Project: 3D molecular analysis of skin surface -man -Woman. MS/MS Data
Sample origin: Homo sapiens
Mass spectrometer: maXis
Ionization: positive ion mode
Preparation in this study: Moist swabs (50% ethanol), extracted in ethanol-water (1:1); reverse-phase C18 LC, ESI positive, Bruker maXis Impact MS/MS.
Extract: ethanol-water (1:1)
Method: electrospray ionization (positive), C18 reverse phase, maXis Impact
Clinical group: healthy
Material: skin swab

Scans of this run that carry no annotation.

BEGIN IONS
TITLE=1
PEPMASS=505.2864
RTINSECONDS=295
146.0904 53
177.1096 38
225.0726 38
241.1610 38
245.1460 39
248.0590 51
315.1426 42
445.1004 39
473.3755 48
485.3371 48
503.1953 39
503.2815 68
503.3145 90
505.2842 100
END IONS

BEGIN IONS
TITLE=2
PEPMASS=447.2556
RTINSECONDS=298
149.1081 45
171.1218 43
185.1179 67
241.1461 47
245.1438 100
252.2741 41
253.1329 40
281.1704 43
337.1006 39
341.6803 41
351.9360 40
441.7013 41
444.2650 47
445.2648 45
END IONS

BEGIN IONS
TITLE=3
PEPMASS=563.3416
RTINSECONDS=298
101.0622 49
107.0839 48
159.0533 47
174.9100 50
203.1071 46
279.1516 57
305.1775 47
319.1620 50
351.0852 45
355.1920 49
363.1736 45
365.1880 47
434.2620 46
561.3244 100
END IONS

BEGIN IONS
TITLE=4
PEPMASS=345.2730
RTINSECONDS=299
102.0632 5
111.0477 6
163.0715 8
164.0675 5
177.8787 5
190.1096 5
221.0952 5
226.2164 100
227.2225 11
274.7829 5
300.2639 5
311.2191 5
323.1572 5
345.2745 58
END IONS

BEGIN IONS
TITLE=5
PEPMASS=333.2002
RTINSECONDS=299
199.1163 29
217.0652 26
234.2660 30
245.0776 36
245.1493 30
265.1362 31
271.1624 32
277.2463 29
278.2149 29
280.1870 24
295.9922 23
331.1516 24
331.1852 52
333.2014 100
END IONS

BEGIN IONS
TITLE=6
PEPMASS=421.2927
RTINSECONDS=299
93.0674 30
155.1147 33
227.1228 31
231.9444 29
265.0843 28
265.1362 31
284.2025 25
305.0909 29
327.0437 31
367.1560 28
383.2276 25
419.1950 26
419.2465 69
421.2886 100
END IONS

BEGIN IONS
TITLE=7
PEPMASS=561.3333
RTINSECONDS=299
125.0969 79
127.0726 60
189.0491 63
189.1120 63
221.1367 86
270.9526 61
293.1997 100
302.2675 74
323.1894 89
522.2904 64
523.3098 73
533.2044 69
536.3158 68
559.3195 78
END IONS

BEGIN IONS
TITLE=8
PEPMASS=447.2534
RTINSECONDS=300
112.0441 22
133.1061 22
243.1496 21
245.1399 37
311.1032 23
375.2509 26
395.1401 25
411.2378 36
427.2368 24
429.2519 100
430.2472 32
433.2870 23
445.1585 23
445.2159 23
END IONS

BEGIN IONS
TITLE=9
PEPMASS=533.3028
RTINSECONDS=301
123.0418 61
131.8598 35
138.0514 32
222.0937 29
245.1430 29
261.1115 43
359.1833 29
373.1833 37
437.2497 35
467.3284 31
497.0887 36
530.2350 40
531.3199 34
533.3056 100
END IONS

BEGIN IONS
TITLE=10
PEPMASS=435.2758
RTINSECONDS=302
131.0816 12
213.1913 9
236.1310 10
264.1000 10
273.1685 10
276.1273 10
365.2249 10
365.2754 15
383.2119 13
396.2685 10
417.2541 13
427.7461 13
433.2487 24
435.2720 100
END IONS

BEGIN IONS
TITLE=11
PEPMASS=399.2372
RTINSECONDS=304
117.0991 91
121.1088 86
133.0991 96
149.0984 77
195.0146 77
209.1162 100
233.1583 86
238.1046 93
333.1438 93
335.2177 95
343.1425 91
343.1757 93
363.1775 82
390.1706 87
END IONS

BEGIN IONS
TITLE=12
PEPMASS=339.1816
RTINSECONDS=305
85.0564 22
110.9847 21
133.1060 23
134.9748 21
137.1338 24
237.1381 19
278.0918 21
314.7999 34
318.1388 21
318.9310 27
319.2758 20
328.8672 21
337.1031 100
337.2333 28
END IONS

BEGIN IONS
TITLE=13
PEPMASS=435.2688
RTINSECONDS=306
151.0711 12
203.0988 13
214.0903 17
278.1252 12
335.2689 11
336.9510 15
377.0652 12
378.2333 14
405.6660 12
415.2873 11
417.2498 20
433.2257 25
433.2598 41
435.2672 100
END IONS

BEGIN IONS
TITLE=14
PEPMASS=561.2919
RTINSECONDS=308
87.8937 87
191.1153 71
200.1905 70
227.1304 71
232.1202 70
277.1866 75
285.1125 98
357.1492 100
371.1751 68
373.1943 73
377.2352 68
405.2412 90
509.3442 70
559.3173 86
END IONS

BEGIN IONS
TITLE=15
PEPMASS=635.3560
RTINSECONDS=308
97.1021 46
125.0947 42
149.0207 42
210.1191 38
295.1196 39
451.2734 38
501.2597 41
517.3259 39
589.3705 46
617.3528 56
617.3885 40
618.3423 41
633.2932 54
633.3566 100
END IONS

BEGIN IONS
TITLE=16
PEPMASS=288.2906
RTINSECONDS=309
106.0873 14
120.0924 6
138.0631 12
184.1336 8
203.1867 9
211.1676 11
215.1224 10
219.1963 11
223.1686 7
230.1080 11
267.2923 12
273.2639 13
286.2798 8
288.2884 100
END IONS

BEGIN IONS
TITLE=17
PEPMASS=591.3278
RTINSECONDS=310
98.9484 69
191.0658 61
268.0934 84
285.1763 65
287.1560 62
367.2131 64
450.2592 74
494.2083 60
521.2672 68
535.8362 71
537.3254 60
589.3163 82
589.3945 61
591.3366 100
END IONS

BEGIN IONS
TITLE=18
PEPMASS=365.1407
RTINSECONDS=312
124.0794 72
155.1071 100
164.1005 100
251.1942 78
265.1295 78
267.1134 93
267.1654 91
290.1588 93
294.1322 83
296.0845 87
325.1386 91
363.1780 91
363.2372 72
363.2761 96
END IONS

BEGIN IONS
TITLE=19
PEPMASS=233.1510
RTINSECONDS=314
103.8746 87
135.0510 100
157.8607 32
159.1160 87
167.9497 83
171.0879 47
185.9963 83
213.8426 58
228.1074 62
231.1203 72
END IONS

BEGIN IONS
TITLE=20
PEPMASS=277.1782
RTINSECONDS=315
141.0892 16
149.0327 25
165.0886 14
183.0870 16
184.1875 28
192.8967 18
217.0708 15
239.1837 16
255.1017 14
257.1913 14
259.1133 10
275.1786 23
275.2017 18
277.1786 100
END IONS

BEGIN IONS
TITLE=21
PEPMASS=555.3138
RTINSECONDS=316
159.1185 36
167.0919 42
225.1471 36
227.1300 39
245.1365 100
250.1918 40
279.1781 38
422.2311 43
480.8353 38
539.3245 37
539.3754 47
540.3604 40
553.2518 48
555.3108 80
END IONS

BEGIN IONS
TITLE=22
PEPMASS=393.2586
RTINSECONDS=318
124.0171 25
211.1702 36
213.1212 25
236.1336 33
276.2425 26
278.1147 31
286.0908 28
319.2183 26
325.2028 26
347.2097 28
351.2228 26
373.2530 28
391.3504 31
393.2578 100
END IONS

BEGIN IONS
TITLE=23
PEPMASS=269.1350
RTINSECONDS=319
133.1082 23
155.1071 17
171.8933 9
246.9973 21
248.0244 26
249.1415 20
249.9968 10
251.2067 16
253.2201 21
254.2442 16
265.8364 13
267.0352 26
267.1554 44
269.1349 100
END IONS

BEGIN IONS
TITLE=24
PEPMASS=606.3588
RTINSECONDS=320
76.9042 35
217.1471 44
227.1285 36
293.1464 40
335.2140 49
415.2464 37
423.1765 36
546.7735 39
572.3369 36
573.9092 36
581.3092 41
603.3732 53
604.3234 100
604.3873 66
END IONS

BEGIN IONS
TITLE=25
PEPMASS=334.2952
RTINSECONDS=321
149.0960 22
156.1500 24
197.1578 34
205.0036 22
250.2550 21
257.1468 20
269.1339 20
279.2369 23
283.1698 23
316.2864 21
318.1779 24
332.1492 21
332.1919 42
334.2943 100
END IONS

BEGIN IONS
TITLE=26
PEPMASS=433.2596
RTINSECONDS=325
119.0867 34
165.0962 44
192.1096 38
207.0947 32
221.1096 32
277.9157 35
305.1111 35
343.1237 31
396.7989 30
401.7144 31
417.7238 36
431.2341 76
431.2812 46
433.2568 100
END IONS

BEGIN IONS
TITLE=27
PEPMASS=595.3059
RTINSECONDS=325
107.0817 32
140.0744 26
162.1379 27
201.0529 28
223.1289 32
279.1447 28
351.2490 30
365.1825 27
370.2280 30
433.2543 28
459.2352 27
530.2386 27
593.3202 47
595.3060 100
END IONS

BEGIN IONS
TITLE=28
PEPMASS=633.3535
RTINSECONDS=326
125.9553 42
184.1226 45
191.1453 42
223.1297 74
228.1464 40
363.1468 41
371.2015 40
399.2406 39
445.2369 63
491.2874 44
569.3248 69
609.7991 41
631.3450 43
633.3494 100
END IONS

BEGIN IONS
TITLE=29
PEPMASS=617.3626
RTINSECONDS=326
109.0618 53
223.1387 55
227.1288 53
305.1773 81
341.0733 53
365.1142 66
375.1848 53
389.2273 65
431.2103 63
441.2828 54
461.2037 55
599.3362 72
603.3433 54
615.3448 100
END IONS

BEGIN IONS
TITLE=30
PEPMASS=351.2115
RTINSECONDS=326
105.8946 18
133.0967 26
151.1125 21
163.1202 26
165.0476 26
200.1424 19
237.1165 22
241.1917 22
302.9769 28
333.1980 24
337.1881 24
349.1982 38
349.2377 18
351.2157 100
END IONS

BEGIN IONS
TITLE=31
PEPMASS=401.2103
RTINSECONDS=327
179.1042 60
184.9229 65
211.1356 59
270.2398 91
284.1249 61
288.1414 77
307.9023 60
335.2757 67
357.1562 81
360.7045 68
380.2017 69
399.2000 75
399.2533 100
399.3206 71
END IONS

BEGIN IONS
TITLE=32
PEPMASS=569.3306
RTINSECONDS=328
97.0313 15
163.0693 16
188.1659 15
225.8254 16
231.7652 19
295.1602 16
323.1745 16
349.2116 15
365.1749 15
395.2582 16
519.3325 15
567.3024 24
567.3386 21
569.3223 100
END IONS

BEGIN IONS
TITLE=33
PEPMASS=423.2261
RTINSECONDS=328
199.1468 25
207.1433 23
215.1746 23
219.1754 23
245.1893 24
255.0761 27
263.0753 23
285.2061 24
288.9265 28
375.1385 27
384.1938 27
417.0773 36
420.2375 23
421.2435 100
END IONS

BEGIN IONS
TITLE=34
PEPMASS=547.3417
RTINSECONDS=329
143.1083 57
185.0854 69
228.9951 67
245.1178 58
245.1490 60
264.1645 52
275.2018 56
387.2337 57
427.2703 74
481.2676 62
506.7195 61
527.3693 63
544.6440 69
545.3116 100
END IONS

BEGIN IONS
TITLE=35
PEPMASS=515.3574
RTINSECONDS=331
149.0959 70
310.1804 92
316.8480 100
326.2233 73
346.2094 83
377.7107 98
385.2209 75
401.2363 87
434.7682 83
441.8352 86
479.3485 78
513.2514 79
513.2903 95
513.3676 73
END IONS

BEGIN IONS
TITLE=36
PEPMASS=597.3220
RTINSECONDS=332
227.1164 5
227.1374 10
271.0570 6
287.1591 5
295.1602 5
384.1900 7
409.2025 6
527.8353 6
565.2827 6
577.3566 6
583.3327 7
594.9929 5
595.3419 38
597.3237 100
END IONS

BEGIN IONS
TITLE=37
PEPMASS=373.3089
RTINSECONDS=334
165.0657 50
197.0712 38
206.1679 44
211.0896 38
226.9397 41
239.2054 40
254.2466 100
261.1119 38
271.1458 38
305.7446 38
339.1100 43
355.3046 44
357.1604 45
371.1865 40
END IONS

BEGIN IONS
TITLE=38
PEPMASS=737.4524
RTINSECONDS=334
125.1058 41
163.0746 45
205.2345 41
211.1292 37
225.1138 38
226.1129 40
261.0618 54
325.1458 39
463.2453 40
721.4808 40
733.3918 42
734.3975 100
735.4012 49
735.4678 53
END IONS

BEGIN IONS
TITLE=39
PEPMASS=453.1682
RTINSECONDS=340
143.0677 40
159.0859 32
168.1019 37
203.1410 60
223.1611 39
333.1762 38
366.3931 37
377.2347 33
379.2282 36
417.2521 35
429.1833 32
451.2094 32
451.2545 49
453.1678 100
END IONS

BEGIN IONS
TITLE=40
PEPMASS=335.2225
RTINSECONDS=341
165.0629 20
211.1355 21
212.1171 22
243.1025 16
245.0553 21
269.0618 21
292.1485 19
296.1800 15
297.2531 20
300.0771 17
321.2987 17
333.1543 15
333.1991 41
335.2196 100
END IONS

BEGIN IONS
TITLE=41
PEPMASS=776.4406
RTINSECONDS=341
207.1204 23
209.0958 25
219.1458 24
237.2267 25
285.1590 22
313.1350 22
437.1797 34
453.1985 33
488.6746 26
557.2993 23
673.8054 25
710.8945 22
773.4218 28
776.4454 100
END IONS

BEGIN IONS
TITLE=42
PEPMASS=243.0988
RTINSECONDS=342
195.0866 100
215.1308 81
223.1653 68
225.9062 72
227.1853 91
229.0973 41
238.0859 83
END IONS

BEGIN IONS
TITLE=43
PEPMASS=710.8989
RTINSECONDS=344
171.1010 36
227.1227 35
239.1685 40
303.2024 35
332.3052 36
365.1467 36
366.1497 42
367.2148 36
423.2955 35
475.1094 46
557.5963 41
692.4345 34
709.3845 51
710.9085 100
END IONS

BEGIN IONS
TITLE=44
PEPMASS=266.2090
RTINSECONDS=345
95.0847 32
97.0962 35
115.9648 29
135.1206 21
140.8507 33
166.9866 20
167.1075 22
209.1192 38
241.1148 22
247.1406 35
263.7703 10
264.2165 17
266.2094 100
END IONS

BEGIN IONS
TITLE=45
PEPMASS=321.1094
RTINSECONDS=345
156.1202 30
197.0601 42
203.1612 42
219.2347 34
220.1374 35
269.2092 34
279.1552 38
285.0755 39
287.1595 44
289.1630 32
311.2576 31
319.1445 34
319.3259 30
321.1087 100
END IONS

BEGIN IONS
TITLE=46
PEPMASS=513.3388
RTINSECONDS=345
186.9314 33
191.1043 33
229.1429 33
291.9484 37
303.1471 55
396.2289 34
427.2071 39
431.7319 37
441.3503 41
447.3163 34
456.1786 52
511.2607 37
511.3350 100
513.3411 92
END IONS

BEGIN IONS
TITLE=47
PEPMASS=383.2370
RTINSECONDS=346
110.0390 34
116.0676 30
135.1182 34
165.0887 31
172.1858 27
221.1336 27
249.1951 25
297.2330 33
313.0791 35
343.1426 44
373.6948 41
381.1535 28
381.3284 30
383.2367 100
END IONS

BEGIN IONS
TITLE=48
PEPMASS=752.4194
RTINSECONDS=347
219.1374 51
228.2669 55
277.2097 54
323.1284 49
335.2141 74
433.2342 60
491.7115 52
575.4316 52
575.8422 54
612.7523 49
691.1154 65
718.4315 58
749.4202 64
750.4131 100
END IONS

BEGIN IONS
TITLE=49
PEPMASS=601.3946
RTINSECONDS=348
159.9382 41
225.1294 44
243.1556 42
275.1359 41
297.2021 45
337.1263 45
355.2120 44
412.2305 45
417.2201 45
431.2521 45
444.1687 46
565.2786 49
599.3419 100
599.8145 51
END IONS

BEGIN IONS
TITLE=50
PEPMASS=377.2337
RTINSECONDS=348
121.1022 59
128.0661 56
137.0919 59
163.1128 76
225.0935 48
253.1949 47
311.1206 48
317.0925 47
329.1490 71
336.1878 56
367.6633 66
371.1980 51
374.2567 53
375.2170 100
END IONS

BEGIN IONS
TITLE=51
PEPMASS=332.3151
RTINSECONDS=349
91.0432 46
125.0902 38
148.9894 43
214.9152 35
215.1078 41
258.9598 33
276.3456 43
289.3492 36
296.2938 37
308.9409 47
314.3033 32
315.2943 40
317.2309 44
332.3194 100
END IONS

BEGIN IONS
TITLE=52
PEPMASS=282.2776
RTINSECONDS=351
74.9928 20
111.1169 28
126.1364 17
155.0874 23
155.1097 16
160.9921 17
163.1484 4
193.1237 14
206.0080 24
212.9851 23
217.1678 20
247.2416 8
282.2746 100
END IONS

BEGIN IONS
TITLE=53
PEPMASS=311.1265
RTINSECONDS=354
81.9501 10
142.9394 35
149.0588 15
168.0866 10
173.9873 16
184.7850 11
225.0845 11
265.0614 12
265.2462 11
293.2028 13
308.1751 13
309.1234 14
309.2021 11
311.1250 100
END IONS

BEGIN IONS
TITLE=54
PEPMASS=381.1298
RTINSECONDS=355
163.9527 9
175.0574 7
219.1668 7
225.1293 8
281.7314 7
311.1317 7
327.2271 8
329.1561 7
334.1799 7
341.1324 9
348.6691 7
372.2148 11
379.2460 9
381.1299 100
END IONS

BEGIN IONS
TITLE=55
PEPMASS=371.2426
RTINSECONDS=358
91.0545 13
95.0865 11
109.0972 14
143.1107 12
171.1040 27
209.0816 10
245.0430 14
256.1391 11
282.7077 10
283.8500 11
306.1552 11
319.1833 11
369.2452 11
371.2399 100
END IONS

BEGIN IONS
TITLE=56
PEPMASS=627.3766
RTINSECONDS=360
129.0748 45
337.2248 47
351.1896 45
397.2096 80
433.2546 45
436.4630 42
439.2673 45
463.2407 57
586.3105 44
591.3309 50
609.3547 100
624.3597 46
625.3367 49
625.3708 82
END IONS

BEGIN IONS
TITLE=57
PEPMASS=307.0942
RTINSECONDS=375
104.0228 36
105.0361 45
137.0988 34
139.0681 37
163.0758 55
178.2263 31
187.0836 27
199.1497 30
247.0661 30
250.1572 34
273.0136 28
305.2182 33
305.2956 30
307.0921 100
END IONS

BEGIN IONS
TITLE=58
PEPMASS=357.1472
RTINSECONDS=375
130.0535 12
132.9613 12
142.9379 10
148.0592 12
197.1297 8
232.2200 10
263.1174 12
296.2892 21
316.1821 13
355.1532 40
355.1918 13
355.2933 10
355.3719 10
357.1474 100
END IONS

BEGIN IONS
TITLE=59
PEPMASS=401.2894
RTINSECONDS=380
95.0889 39
98.8592 31
98.9047 32
99.0433 31
111.1209 37
142.9962 40
163.1099 31
239.2397 63
283.2632 55
337.1404 38
344.7033 40
359.2127 34
383.2819 42
401.2922 100
END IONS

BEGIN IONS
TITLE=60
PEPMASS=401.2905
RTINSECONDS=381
97.0294 35
109.0328 38
139.1526 40
140.0745 40
145.0452 39
183.1059 43
247.8677 51
279.2514 39
283.2637 40
284.2550 36
315.1991 39
382.2694 36
383.2740 35
401.2915 100
END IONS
